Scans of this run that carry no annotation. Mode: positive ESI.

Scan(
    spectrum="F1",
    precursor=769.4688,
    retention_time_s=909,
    moz=[83.0854, 95.0856, 97.1011, 121.1010, 259.2098, 273.1891, 287.2046, 288.2080, 597.4541, 769.4675],
    rel=[31, 28, 33, 20, 69, 28, 999, 175, 245, 84]
)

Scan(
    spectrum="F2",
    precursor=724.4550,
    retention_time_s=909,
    moz=[83.0858, 109.1013, 245.1584, 273.1889, 287.2054, 583.4390, 724.4568],
    rel=[32, 34, 74, 999, 86, 141, 387]
)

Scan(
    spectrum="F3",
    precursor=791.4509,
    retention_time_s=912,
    moz=[195.0035, 327.1971, 367.2294, 619.4369, 791.4501],
    rel=[307, 63, 45, 580, 999]
)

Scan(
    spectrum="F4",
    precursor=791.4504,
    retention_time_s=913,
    moz=[184.0736, 195.0031, 327.1967, 367.2288, 619.4372, 791.4494],
    rel=[144, 312, 61, 52, 537, 999]
)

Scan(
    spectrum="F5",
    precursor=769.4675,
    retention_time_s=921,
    moz=[83.0852, 95.0853, 97.1008, 109.1010, 121.1010, 259.2082, 273.1883, 287.2038, 597.4536, 769.4663],
    rel=[27, 26, 34, 23, 21, 67, 79, 999, 381, 132]
)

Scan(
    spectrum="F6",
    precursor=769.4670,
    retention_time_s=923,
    moz=[83.0855, 97.1014, 109.1011, 121.1012, 259.1732, 273.1887, 287.2040, 305.2141, 597.4539, 769.4678],
    rel=[37, 42, 27, 20, 60, 69, 999, 21, 378, 142]
)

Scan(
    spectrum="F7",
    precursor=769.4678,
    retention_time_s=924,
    moz=[83.0854, 95.0854, 97.1014, 109.1015, 259.2095, 273.1889, 287.2039, 305.2148, 597.4540, 769.4677],
    rel=[31, 32, 37, 23, 61, 64, 999, 19, 289, 114]
)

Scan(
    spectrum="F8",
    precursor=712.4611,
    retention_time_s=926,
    moz=[95.0856, 121.1017, 259.1725, 571.4363, 575.5020, 712.4558],
    rel=[55, 29, 999, 84, 118, 319]
)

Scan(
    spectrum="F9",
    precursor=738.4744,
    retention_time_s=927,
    moz=[97.1006, 109.1006, 123.1169, 259.2092, 273.1900, 287.2039, 597.4525, 738.4711],
    rel=[36, 19, 17, 55, 17, 999, 111, 330]
)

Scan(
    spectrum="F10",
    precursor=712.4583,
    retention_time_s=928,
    moz=[83.0858, 95.0853, 111.1165, 135.1163, 175.1487, 259.1727, 273.1894, 571.4367, 575.5015, 712.4558],
    rel=[35, 79, 37, 35, 20, 999, 29, 85, 134, 361]
)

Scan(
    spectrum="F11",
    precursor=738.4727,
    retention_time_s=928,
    moz=[83.0853, 95.0859, 97.1008, 109.1020, 111.1166, 121.1011, 259.2096, 287.2041, 597.4537, 738.4719],
    rel=[20, 22, 33, 17, 16, 20, 58, 999, 104, 327]
)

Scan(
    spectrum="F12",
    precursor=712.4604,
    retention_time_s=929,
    moz=[95.0858, 121.1019, 231.1768, 259.1729, 571.4369, 575.5028, 712.4576],
    rel=[63, 40, 43, 999, 95, 152, 374]
)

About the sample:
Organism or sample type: Vibrio
MS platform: impact II
Extract: Lyophilized
Medium: agar
Strain: Of5-H9
Project: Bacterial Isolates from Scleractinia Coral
